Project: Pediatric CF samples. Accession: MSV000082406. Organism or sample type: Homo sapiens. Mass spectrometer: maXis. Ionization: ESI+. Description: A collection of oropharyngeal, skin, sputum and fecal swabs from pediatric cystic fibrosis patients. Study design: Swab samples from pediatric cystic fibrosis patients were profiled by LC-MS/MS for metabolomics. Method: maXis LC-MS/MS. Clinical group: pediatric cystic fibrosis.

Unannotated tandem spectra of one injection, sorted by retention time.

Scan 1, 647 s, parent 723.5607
723.5690  1000 / 721.5113  513 / 720.5057  69 / 680.4824  64 / 679.5010  66 / 533.4110  72 / 505.3790  72 / 412.3692  73 / 411.3600  112 / 340.1966  85 / 318.1330  67 / 306.2063  78 / 290.1333  162 / 283.1517  108 / 244.1237  98 / 235.1717  86 / 227.1910  93 / 203.1448  83 / 139.0699  72 / 123.0754  92 / 121.0959  151 / 105.1387  75

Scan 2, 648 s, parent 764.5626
764.5630  1000 / 762.5471  63 / 761.6202  29 / 761.5103  51 / 631.4346  28 / 513.3340  27 / 339.1104  25 / 338.1120  38 / 337.1090  65 / 323.2599  38 / 309.2795  38 / 308.2673  105 / 307.2607  386 / 263.2270  39 / 245.2222  39 / 227.1213  24 / 226.9517  23 / 185.0746  59 / 184.0695  254 / 121.0976  43 / 115.0709  23 / 108.0837  26

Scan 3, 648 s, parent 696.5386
694.5159  187 / 693.5137  198 / 661.4874  104 / 631.4241  224 / 630.4407  123 / 415.2594  113 / 415.2077  104 / 401.2377  144 / 387.2714  104 / 378.2405  108 / 377.2337  271 / 341.2112  119 / 280.1603  110 / 264.2647  220 / 228.1980  131 / 227.1963  1000 / 223.1302  333 / 221.1481  191 / 215.1395  111 / 167.1008  119 / 158.9561  113 / 141.0865  202

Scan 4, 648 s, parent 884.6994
884.6943  464 / 882.6021  98 / 881.7415  51 / 816.5888  50 / 815.6111  55 / 659.4372  49 / 632.4389  57 / 515.3331  49 / 475.2941  61 / 391.2521  57 / 365.1292  119 / 337.1017  87 / 317.1983  49 / 314.2230  55 / 306.1734  56 / 293.2182  58 / 291.2110  70 / 228.2004  176 / 227.1980  1000 / 222.1227  62 / 183.2063  52 / 135.0949  62

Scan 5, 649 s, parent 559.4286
559.4290  183 / 557.4178  167 / 502.3809  32 / 412.3786  37 / 383.3203  31 / 302.1875  40 / 289.1818  33 / 276.1592  185 / 275.1582  1000 / 275.1218  42 / 262.1410  37 / 261.1422  174 / 241.1623  31 / 166.0875  36 / 161.1282  31 / 124.0870  38 / 109.0601  55 / 81.0651  34

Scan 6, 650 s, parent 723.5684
723.5693  1000 / 721.5588  269 / 721.5231  283 / 622.5520  62 / 590.4839  64 / 449.3419  89 / 417.2082  70 / 393.2130  63 / 379.1403  65 / 377.2321  63 / 359.2126  67 / 337.1013  104 / 329.2475  65 / 308.2556  88 / 307.2615  116 / 278.1787  64 / 207.1309  90 / 189.1700  72 / 159.1302  69 / 151.1230  63 / 133.0841  70 / 107.0428  66

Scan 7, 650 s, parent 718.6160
716.5163  137 / 716.4634  164 / 715.5597  153 / 715.4709  213 / 459.2755  112 / 455.3473  81 / 419.3138  65 / 417.2210  79 / 361.2367  82 / 351.1830  69 / 337.1034  86 / 323.2482  175 / 309.2739  113 / 308.2647  223 / 307.2579  1000 / 289.1403  65 / 283.2559  114 / 270.0230  83 / 195.0951  71 / 184.0695  109 / 148.1281  74 / 139.1071  72

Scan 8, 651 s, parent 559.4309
559.4303  182 / 557.4107  45 / 365.1446  31 / 276.1642  221 / 275.1587  1000 / 275.1201  31 / 273.1384  39 / 261.1431  268

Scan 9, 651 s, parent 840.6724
840.6713  211 / 837.7308  61 / 837.6087  92 / 737.5007  111 / 641.4319  77 / 554.3823  69 / 505.3284  91 / 496.3358  73 / 447.2898  71 / 365.1303  153 / 338.1019  192 / 337.1028  222 / 291.2081  79 / 275.1940  72 / 244.1588  94 / 233.1720  90 / 228.2010  250 / 227.1948  1000 / 195.1453  94 / 175.1256  61 / 137.0952  75 / 117.0826  104

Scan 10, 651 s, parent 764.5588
764.5605  1000 / 762.6069  46 / 761.5472  115 / 738.8377  46 / 644.4353  47 / 621.4716  58 / 382.3457  45 / 353.2993  60 / 337.1022  49 / 323.2540  92 / 309.2592  107 / 308.2624  223 / 307.2617  901 / 275.1660  104 / 267.1522  45 / 265.1408  48 / 247.1225  45 / 245.2238  100 / 184.0706  438 / 167.0446  65 / 163.1446  58 / 83.0564  45

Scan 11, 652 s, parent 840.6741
840.6667  456 / 795.5395  69 / 782.5471  73 / 737.4970  74 / 621.4201  119 / 563.3691  75 / 505.3393  83 / 501.3765  79 / 479.3020  71 / 340.1079  98 / 339.1072  169 / 338.1012  299 / 337.0973  349 / 310.2226  74 / 302.2034  93 / 283.2579  67 / 228.2000  367 / 227.1983  1000 / 226.9477  151 / 175.1311  189 / 117.0853  254 / 95.0837  67

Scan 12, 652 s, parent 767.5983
767.5977  507 / 765.6929  40 / 765.5715  1000 / 764.9863  50 / 764.5595  949 / 763.5963  39 / 643.4348  65 / 622.4503  53 / 621.4525  91 / 597.4282  40 / 453.3431  40 / 443.2743  40 / 393.2334  41 / 337.1056  92 / 308.2648  42 / 307.2573  57 / 267.1528  56 / 251.1050  43 / 243.2318  39 / 227.1957  49 / 184.0676  98 / 168.0372  37

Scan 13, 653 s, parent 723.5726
723.5722  1000 / 721.6340  82 / 721.5565  128 / 481.2910  38 / 405.2918  38 / 377.4119  40 / 369.2460  40 / 339.2339  36 / 309.2686  57 / 308.2637  48 / 295.1487  42 / 294.1325  63 / 281.2629  43 / 279.0853  50 / 262.2426  36 / 239.1674  45 / 228.2066  36 / 158.9575  116 / 155.1814  47 / 153.0934  40 / 149.0913  60 / 147.0814  36

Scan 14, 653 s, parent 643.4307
643.4289  1000 / 641.4710  70 / 535.3165  35 / 412.3584  34 / 411.3600  60 / 385.2281  69 / 361.1915  35 / 339.2538  37 / 333.1638  45 / 283.1635  36 / 275.1597  41 / 253.0667  205 / 234.0775  36 / 233.0740  246 / 229.1512  37 / 213.0712  99 / 189.0534  41 / 181.0809  58 / 181.0481  133 / 156.0636  37 / 127.1071  37 / 121.0974  51

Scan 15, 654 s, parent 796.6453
793.5572  56 / 481.2793  43 / 437.2134  42 / 365.1348  63 / 360.2799  56 / 359.2741  81 / 335.2243  51 / 297.2410  41 / 283.2549  81 / 281.2285  40 / 271.2221  58 / 228.2000  150 / 227.1973  1000 / 226.9488  101 / 225.1855  56 / 225.1155  47 / 199.1099  64 / 184.0673  89 / 175.0911  48 / 133.0809  57 / 123.0776  43 / 109.0987  44

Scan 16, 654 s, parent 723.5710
723.5698  1000 / 721.5554  293 / 721.4647  54 / 720.5222  35 / 691.4964  36 / 679.5369  33 / 429.3440  33 / 395.3891  43 / 380.1706  32 / 364.3139  32 / 337.1176  40 / 308.2625  89 / 307.2600  85 / 295.1547  46 / 262.2589  89 / 227.1950  36 / 227.1229  40 / 221.1502  35 / 195.0969  54 / 173.1524  39 / 113.1276  47 / 90.9742  40

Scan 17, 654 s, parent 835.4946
833.5538  96 / 832.5955  64 / 831.5862  127 / 766.5729  84 / 765.5644  335 / 764.5648  344 / 643.4288  48 / 547.4067  53 / 525.3552  51 / 365.1331  55 / 338.1066  288 / 337.1559  41 / 337.1006  1000 / 337.0505  46 / 335.1765  41 / 233.1712  87 / 227.1913  53 / 204.1562  49 / 177.1104  54 / 175.1298  83 / 157.1173  49 / 117.0850  41

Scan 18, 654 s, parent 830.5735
830.5720  1000 / 828.5599  323 / 827.6293  72 / 827.5601  79 / 787.5450  55 / 771.5623  65 / 770.5499  54 / 766.5660  126 / 765.5609  190 / 764.5634  620 / 685.4432  72 / 634.5742  73 / 389.2505  54 / 351.2472  65 / 338.1011  71 / 337.1065  151 / 295.1189  115 / 260.1554  50 / 245.1170  54 / 231.1481  50 / 227.2001  73 / 151.1320  65

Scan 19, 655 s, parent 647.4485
647.4486  385 / 645.4713  156 / 644.4269  36 / 535.3293  74 / 337.1020  1000 / 213.0739  46

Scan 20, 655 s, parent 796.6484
796.6558  171 / 794.5698  32 / 793.5659  47 / 587.4316  31 / 373.1464  32 / 365.1349  49 / 278.2444  35 / 228.2001  123 / 227.1978  1000 / 213.1073  31 / 184.0663  52 / 175.1299  41 / 165.0870  37 / 155.0832  33

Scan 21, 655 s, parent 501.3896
501.3904  1000 / 499.3624  55 / 498.4653  56 / 369.2461  37 / 365.1354  160 / 357.2459  45 / 283.2391  59 / 281.0314  37 / 273.1601  42 / 243.1899  41 / 234.1447  54 / 217.1203  46 / 203.0869  53 / 200.1702  39 / 199.1664  83 / 189.1614  42 / 184.9799  56 / 180.0810  64 / 142.0691  40

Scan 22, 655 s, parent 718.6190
716.5187  88 / 716.4845  95 / 715.5280  119 / 715.4484  56 / 459.2708  64 / 431.2028  54 / 380.2447  55 / 337.1028  79 / 324.2577  72 / 323.2566  435 / 309.2805  99 / 308.2650  273 / 307.2613  1000 / 245.2214  63 / 239.1466  62 / 213.1121  64 / 184.0694  112 / 183.2060  67 / 133.0814  57 / 127.1460  80 / 124.0803  77 / 105.0675  57

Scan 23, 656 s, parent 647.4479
647.4468  276 / 645.4626  123 / 535.3279  47 / 338.1071  35 / 337.1021  1000 / 333.1703  40 / 213.0744  64

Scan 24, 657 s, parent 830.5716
830.5724  1000 / 828.5580  140 / 827.6372  91 / 827.5567  107 / 771.5556  82 / 765.5706  159 / 764.5656  290 / 652.5873  72 / 547.3966  131 / 530.3047  58 / 505.3290  58 / 467.2592  60 / 419.2393  60 / 365.1334  88 / 352.1646  58 / 334.1549  58 / 333.3472  57 / 301.2803  58 / 206.1958  61 / 191.1088  70 / 165.1277  63 / 157.1275  62

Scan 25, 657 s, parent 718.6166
716.5150  108 / 716.4727  49 / 715.5003  106 / 461.2838  49 / 421.3531  54 / 337.0958  57 / 325.2714  68 / 324.2611  99 / 323.2534  265 / 309.2828  60 / 308.2657  171 / 307.2610  1000 / 305.2452  37 / 289.2422  43 / 275.1588  39 / 245.2239  44 / 223.1636  38 / 187.1380  36 / 185.1149  44 / 137.1330  39 / 124.0915  40 / 109.0950  50

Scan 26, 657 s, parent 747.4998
747.5042  1000 / 745.5329  221 / 744.5387  200 / 743.5519  38 / 743.5141  35 / 688.5038  77 / 687.4861  71 / 684.5266  36 / 666.5267  64 / 635.3735  34 / 606.5529  42 / 547.5073  32 / 385.2935  37 / 337.1055  33 / 270.1012  67 / 269.0979  118 / 263.2466  34 / 252.0894  70 / 251.0884  144 / 234.0888  43 / 227.1990  58 / 184.0740  33

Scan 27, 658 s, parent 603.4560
603.4526  560 / 601.5204  50 / 601.4414  351 / 412.3609  127 / 411.3560  66 / 366.1355  59 / 365.1298  137 / 337.1935  38 / 337.1030  57 / 321.1767  54 / 320.1900  134 / 319.1862  1000 / 318.1725  75 / 317.1689  750 / 315.1589  48 / 313.2727  34 / 297.2374  45 / 285.1848  36 / 276.1694  35 / 227.1968  239 / 165.1218  34 / 127.1059  34

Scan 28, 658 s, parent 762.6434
760.5930  88 / 760.5386  111 / 760.4709  51 / 759.5345  93 / 758.5882  51 / 701.5006  48 / 446.2329  46 / 445.2368  142 / 338.1052  93 / 337.1023  70 / 324.2582  115 / 323.2540  454 / 309.2708  58 / 308.2692  111 / 307.2617  1000 / 307.1883  46 / 283.1744  80 / 184.1243  62 / 184.0692  600 / 183.0967  63 / 177.1104  68 / 151.0947  46

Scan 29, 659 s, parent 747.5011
747.5006  1000 / 745.5333  209 / 744.5419  245 / 743.5226  45 / 689.5093  37 / 688.4882  69 / 687.4781  100 / 684.5042  31 / 666.5296  39 / 635.3967  28 / 605.5414  47 / 575.3518  31 / 337.0963  29 / 308.1437  32 / 269.1031  117 / 264.2647  36 / 263.2532  41 / 262.2500  32 / 251.0878  214 / 227.1984  45 / 226.9457  46 / 184.0721  58

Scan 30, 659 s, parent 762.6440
760.6477  80 / 760.5872  105 / 760.5290  128 / 759.5479  112 / 758.6021  67 / 712.5546  65 / 465.3812  74 / 446.2326  59 / 445.2326  263 / 389.1791  122 / 337.1042  114 / 324.2617  100 / 323.2569  304 / 315.2908  84 / 308.2645  255 / 307.2599  1000 / 297.1632  58 / 185.0705  93 / 184.0703  882 / 177.1094  67 / 157.1236  60 / 109.0970  63

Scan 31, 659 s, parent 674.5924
672.4939  79 / 671.4745  129 / 628.4622  78 / 608.4821  84 / 447.2932  63 / 425.3823  69 / 392.2573  92 / 365.1338  672 / 365.0938  81 / 337.0990  604 / 336.1275  87 / 324.2577  94 / 323.2551  196 / 310.2845  65 / 309.2735  81 / 308.2673  311 / 307.2599  1000 / 249.1613  63 / 247.1674  65 / 245.2244  81 / 227.1969  88 / 111.1059  63

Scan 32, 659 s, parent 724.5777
724.5769  1000 / 722.5600  177 / 721.5551  455 / 667.5234  117 / 666.5375  122 / 657.4317  67 / 554.4014  68 / 400.2288  61 / 383.2200  75 / 365.1339  74 / 359.2237  86 / 337.1090  67 / 307.2716  62 / 293.1761  66 / 269.0978  112 / 262.1848  61 / 250.1379  88 / 227.1970  82 / 224.0899  65 / 221.1237  76 / 210.0781  68 / 123.0372  68

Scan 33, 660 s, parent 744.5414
744.5366  1000 / 742.5240  252 / 741.5802  153 / 741.5256  134 / 687.4788  167 / 627.4544  65 / 605.5535  95 / 562.5178  80 / 381.2321  73 / 337.1050  181 / 308.1483  67 / 271.1034  70 / 270.1052  122 / 269.0983  954 / 265.2527  69 / 262.2498  350 / 251.0893  578 / 250.2511  76 / 246.2243  68 / 223.0927  102 / 184.0719  203 / 161.1295  72

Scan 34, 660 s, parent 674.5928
671.5549  78 / 671.4493  91 / 639.5585  63 / 608.4856  99 / 447.3353  73 / 405.2231  68 / 401.2145  73 / 389.2267  80 / 387.2167  79 / 368.3568  61 / 365.1339  833 / 337.1065  529 / 324.2529  67 / 323.2551  333 / 309.2711  65 / 308.2608  196 / 307.2616  1000 / 245.2302  108 / 226.9453  96 / 221.1157  83 / 127.0374  63 / 121.0652  63

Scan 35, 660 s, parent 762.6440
760.6401  52 / 760.5500  170 / 759.5462  116 / 759.4982  80 / 758.5817  60 / 545.4031  66 / 477.2795  72 / 465.3741  56 / 446.2328  79 / 445.2260  99 / 439.3450  71 / 338.1062  76 / 337.0969  51 / 324.2581  101 / 323.2571  266 / 308.2623  117 / 307.2607  745 / 279.2311  46 / 245.2213  46 / 184.0692  1000 / 177.1041  66 / 99.0438  55

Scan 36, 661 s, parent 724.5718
724.5700  1000 / 722.5565  301 / 721.5646  839 / 657.4474  83 / 443.2707  87 / 415.9356  96 / 411.3578  111 / 358.2648  87 / 358.2289  78 / 326.1565  119 / 274.1128  85 / 262.2536  215 / 250.1472  132 / 238.0699  102 / 228.1898  85 / 203.1797  78 / 186.1212  89 / 133.0995  137 / 121.0912  77 / 117.0886  131 / 99.0370  78 / 98.9782  77

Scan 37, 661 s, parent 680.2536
678.5265  33 / 677.5305  43 / 367.1418  31 / 366.1375  197 / 365.1350  1000 / 338.1060  93 / 337.1029  479

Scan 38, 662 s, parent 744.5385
744.5355  1000 / 742.5887  99 / 742.5155  237 / 741.5698  136 / 724.5626  71 / 688.4846  74 / 687.4851  93 / 684.5176  123 / 606.5488  81 / 605.5463  102 / 544.5094  72 / 459.2712  69 / 309.1615  66 / 271.1010  100 / 270.1042  336 / 269.0998  984 / 262.2530  249 / 251.0889  443 / 233.0765  79 / 205.0926  76 / 184.0689  176 / 177.0887  67

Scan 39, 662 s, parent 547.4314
547.4367  491 / 545.4905  78 / 545.4075  242 / 369.2566  80 / 338.0975  121 / 337.0975  382 / 272.2023  146 / 267.2656  65 / 261.1371  158 / 236.1351  87 / 235.1298  1000 / 234.1043  77 / 233.1125  335 / 223.1259  108 / 218.9208  77 / 217.1192  69 / 192.0715  68 / 190.0099  70 / 163.1076  90 / 139.1099  109 / 124.0778  73 / 90.9723  77

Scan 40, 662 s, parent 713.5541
713.5512  1000 / 711.5632  77 / 699.5792  69 / 646.4663  150 / 645.4553  65 / 644.4398  115 / 643.4329  201 / 511.3228  64 / 497.2842  96 / 455.3311  84 / 429.3675  67 / 429.2596  102 / 419.2285  88 / 417.2309  75 / 378.2361  79 / 375.2190  63 / 366.1386  87 / 323.2522  429 / 307.2577  63 / 233.1149  70 / 227.1995  99 / 139.0733  61

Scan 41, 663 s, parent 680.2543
677.5399  35 / 366.1378  176 / 365.1340  1000 / 338.1054  104 / 337.1033  372

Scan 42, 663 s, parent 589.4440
589.4402  1000 / 587.5533  204 / 587.4652  212 / 587.4271  293 / 586.4459  91 / 451.3502  87 / 385.3030  84 / 365.1352  77 / 337.1026  140 / 333.1986  240 / 321.1685  81 / 320.1931  88 / 306.1714  149 / 305.1716  988 / 304.1585  189 / 303.1490  233 / 302.1850  202 / 301.1704  95 / 277.1379  95 / 151.1064  102 / 121.0636  89 / 99.0408  76

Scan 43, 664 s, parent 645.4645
645.4639  1000 / 643.5241  41 / 643.4597  117 / 628.5147  33 / 536.3150  39 / 535.3268  64 / 387.2351  35 / 361.1963  55 / 337.1073  94 / 335.1760  76 / 334.1708  70 / 333.1678  230 / 331.1474  43 / 325.2740  33 / 295.1990  31 / 293.1777  30 / 283.2600  46 / 253.0766  47 / 233.0748  125 / 211.0568  146 / 161.1299  42 / 149.0591  43

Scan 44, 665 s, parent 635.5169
635.5194  1000 / 633.5010  352 / 632.4511  36 / 423.3521  34 / 377.2368  50 / 365.1309  88 / 348.2156  43 / 337.1015  64 / 325.1612  34 / 295.1472  34 / 285.1853  34 / 263.1607  43 / 249.1475  41 / 233.1294  34 / 223.0880  53 / 215.1356  35 / 209.1124  37 / 197.1295  36 / 171.1598  41 / 165.0563  39 / 137.0908  40 / 99.0406  45

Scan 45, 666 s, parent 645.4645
645.4636  1000 / 643.4579  99 / 642.4807  30 / 535.3187  66 / 475.3584  21 / 475.3085  25 / 345.2069  27 / 337.1124  32 / 335.1746  24 / 334.1692  36 / 333.1638  60 / 317.1674  25 / 301.1716  22 / 283.2611  48 / 261.1531  20 / 233.0753  158 / 207.1331  22 / 199.1499  26 / 177.0883  20 / 148.1208  20 / 111.0956  20 / 89.0564  25

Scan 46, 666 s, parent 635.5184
635.5205  1000 / 633.5093  183 / 633.4798  169 / 576.3458  28 / 545.3678  34 / 423.3869  30 / 366.1359  40 / 365.1298  45 / 337.0909  47 / 331.2114  28 / 325.1887  28 / 319.1838  29 / 309.2672  28 / 307.2648  33 / 297.2325  35 / 291.1578  30 / 237.1026  37 / 227.1914  44 / 225.1104  42 / 183.1058  34 / 158.9643  50 / 81.0625  35

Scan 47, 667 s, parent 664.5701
662.5406  35 / 662.4660  278 / 661.4739  219 / 601.4420  41 / 597.4410  33 / 550.3333  59 / 549.3465  46 / 465.3629  33 / 423.2715  31 / 365.1404  58 / 361.2319  31 / 338.0966  32 / 337.1092  46 / 312.2609  38 / 302.1693  36 / 228.2030  105 / 227.1972  1000 / 226.9421  40 / 225.0694  49 / 195.0952  39 / 151.0733  63 / 133.0895  35

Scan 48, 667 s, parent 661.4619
661.4644  1000 / 659.4738  269 / 658.6196  54 / 658.4963  84 / 602.4370  54 / 601.4386  74 / 593.4531  138 / 549.3401  309 / 497.3341  43 / 467.3109  47 / 403.2419  67 / 361.1969  75 / 351.1663  50 / 345.2026  43 / 228.2015  146 / 227.1995  669 / 226.0751  53 / 225.0712  71 / 224.1593  47 / 207.0972  50 / 197.0727  58 / 123.1093  62

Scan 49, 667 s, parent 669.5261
669.5251  1000 / 667.5264  69 / 667.4752  50 / 666.5280  41 / 666.4523  37 / 563.4105  41 / 389.2191  47 / 387.2131  93 / 385.2332  37 / 385.2083  47 / 365.1317  84 / 353.1563  38 / 333.2445  38 / 323.2517  183 / 321.1727  48 / 272.1473  36 / 245.2334  40 / 227.2055  37 / 216.9187  48 / 166.1246  61 / 161.1145  38 / 135.0822  40

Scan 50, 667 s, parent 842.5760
842.5743  1000 / 840.6798  159 / 795.5180  66 / 777.5953  60 / 680.4638  55 / 679.4520  67 / 650.4666  60 / 645.4491  54 / 583.4049  73 / 563.3943  62 / 529.3983  57 / 496.3272  55 / 439.2824  65 / 409.3945  70 / 391.2079  56 / 364.1748  202 / 346.1568  162 / 344.8857  56 / 337.1064  60 / 321.1656  64 / 228.2010  142 / 227.1976  693

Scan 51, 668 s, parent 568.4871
566.4624  84 / 565.6299  61 / 501.3903  61 / 450.9958  64 / 412.3649  245 / 411.3578  1000 / 310.3091  108 / 287.1714  63 / 282.2785  124 / 261.1459  153 / 203.1454  134 / 197.1321  61 / 185.1327  76 / 163.1057  386 / 159.1147  68 / 151.0714  445 / 145.0971  240 / 136.1161  132 / 133.1010  64 / 111.0748  67 / 109.0604  76 / 108.0859  63

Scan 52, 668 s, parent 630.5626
628.7498  880 / 628.4501  233 / 627.4770  180 / 627.4419  149 / 622.4139  159 / 621.4186  211 / 563.3719  259 / 497.3272  204 / 448.2937  263 / 447.2873  204 / 439.2934  375 / 345.2042  452 / 337.1011  213 / 324.2503  157 / 323.2557  353 / 316.1541  157 / 308.2641  163 / 307.2597  1000 / 245.2231  214 / 233.1668  198 / 109.0963  217 / 107.0796  234

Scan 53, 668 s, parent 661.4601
661.4634  1000 / 659.4941  189 / 658.4905  193 / 658.4311  47 / 601.4402  65 / 593.4543  76 / 550.3367  25 / 549.3365  174 / 546.3729  32 / 489.3085  26 / 424.2699  27 / 403.2368  68 / 377.1860  42 / 375.2113  37 / 353.1887  27 / 346.2039  34 / 245.1458  26 / 228.2002  40 / 227.1954  630 / 225.0723  142 / 133.0836  44 / 90.9722  38

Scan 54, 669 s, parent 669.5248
669.5258  1000 / 667.4858  38 / 667.4517  39 / 414.2544  27 / 387.1825  30 / 385.2397  25 / 365.1344  68 / 337.1047  28 / 325.1961  26 / 323.2580  122 / 277.1814  25 / 275.1672  32 / 241.1558  40 / 231.1396  24 / 229.2061  37 / 228.2001  77 / 227.2001  63 / 177.1286  29 / 175.1047  31 / 173.1191  27 / 151.1046  62 / 121.0965  25

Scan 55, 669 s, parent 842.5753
842.5754  1000 / 840.6765  135 / 839.6092  66 / 783.5677  76 / 554.3705  90 / 531.4299  74 / 503.3108  64 / 448.2894  102 / 447.2847  96 / 438.2827  65 / 395.3600  78 / 383.2533  63 / 371.2424  64 / 337.0974  80 / 328.1472  72 / 287.1922  65 / 228.1994  174 / 227.1957  777 / 186.1193  108 / 177.1152  65 / 133.0794  75 / 117.0832  65

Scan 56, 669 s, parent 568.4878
499.4016  82 / 412.3597  178 / 411.3604  1000 / 337.0987  180 / 284.1695  52 / 278.2039  67 / 243.1685  63 / 226.9510  71 / 225.1115  69 / 187.1389  59 / 163.1466  60 / 163.1054  216 / 162.1317  59 / 153.0852  57 / 152.0792  52 / 151.0698  144 / 139.0736  57 / 127.0707  56 / 110.0657  60 / 109.0996  131 / 109.0648  109 / 79.0484  93

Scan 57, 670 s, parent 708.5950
708.5925  47 / 705.5113  40 / 367.1402  51 / 366.1365  256 / 365.1340  997 / 337.1018  32 / 228.2017  162 / 227.1979  1000 / 133.0798  39

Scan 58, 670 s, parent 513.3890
513.3916  1000 / 511.3734  60 / 455.3433  70 / 389.1641  57 / 366.1362  54 / 347.1624  64 / 342.0281  57 / 307.1049  58 / 260.2092  60 / 259.1703  62 / 242.7773  58 / 235.0840  62 / 227.1960  138 / 217.1179  142 / 201.0854  773 / 195.9661  57 / 195.1381  71 / 151.1060  101 / 146.0658  57 / 111.0414  59 / 109.0950  65 / 90.9729  87

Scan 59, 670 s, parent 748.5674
748.5629  1000 / 746.5315  246 / 745.5452  376 / 687.4738  47 / 609.5122  66 / 606.5587  50 / 605.5453  145 / 566.5714  47 / 365.1431  61 / 361.2696  57 / 320.1473  64 / 269.1017  102 / 267.2675  53 / 252.0897  126 / 251.0903  294 / 248.2365  50 / 227.1973  943 / 205.0852  82 / 184.0671  155 / 175.0664  55 / 138.1344  53 / 135.0003  47

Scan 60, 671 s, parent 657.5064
655.4608  47 / 654.5381  44 / 601.4398  85 / 549.3327  75 / 546.3729  54 / 403.2493  56 / 399.2124  56 / 345.1991  81 / 243.0856  123 / 227.0883  57 / 226.0782  136 / 225.0729  1000 / 207.0643  170 / 198.0831  35 / 197.0782  120 / 189.0540  37 / 179.0675  102 / 161.0566  85 / 151.0709  44 / 133.0618  30

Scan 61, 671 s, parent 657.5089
655.4985  77 / 655.4427  47 / 601.4371  106 / 549.3379  38 / 546.3738  54 / 403.2409  40 / 355.2050  91 / 346.1984  48 / 345.1997  37 / 339.1194  37 / 264.1273  48 / 243.0831  86 / 226.0761  146 / 225.0737  1000 / 207.0639  110 / 197.0804  40 / 190.0515  35 / 189.0493  33 / 180.0693  39 / 179.0676  55 / 161.0579  73 / 133.0596  36

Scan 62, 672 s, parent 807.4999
805.5414  39 / 803.5361  45 / 750.5203  48 / 549.4355  39 / 494.3907  294 / 493.5445  42 / 493.3824  1000 / 397.3855  37 / 381.2591  61 / 339.1028  46 / 338.1114  94 / 337.1048  361 / 323.2551  78 / 309.2685  38 / 307.2607  85 / 227.1963  37 / 226.9447  59 / 221.1359  40 / 149.0919  36 / 135.1158  47 / 112.0830  51 / 109.0973  36

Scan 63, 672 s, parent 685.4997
685.4976  670 / 683.5585  116 / 683.4864  328 / 682.5559  163 / 682.5062  76 / 473.3528  65 / 411.3654  77 / 402.2333  227 / 401.2259  1000 / 399.2067  231 / 362.2342  70 / 338.1052  64 / 307.2542  104 / 303.2955  59 / 269.1694  65 / 262.1424  67 / 257.1457  62 / 243.0888  77 / 225.0737  118 / 217.1834  61 / 186.1225  70 / 121.0993  71
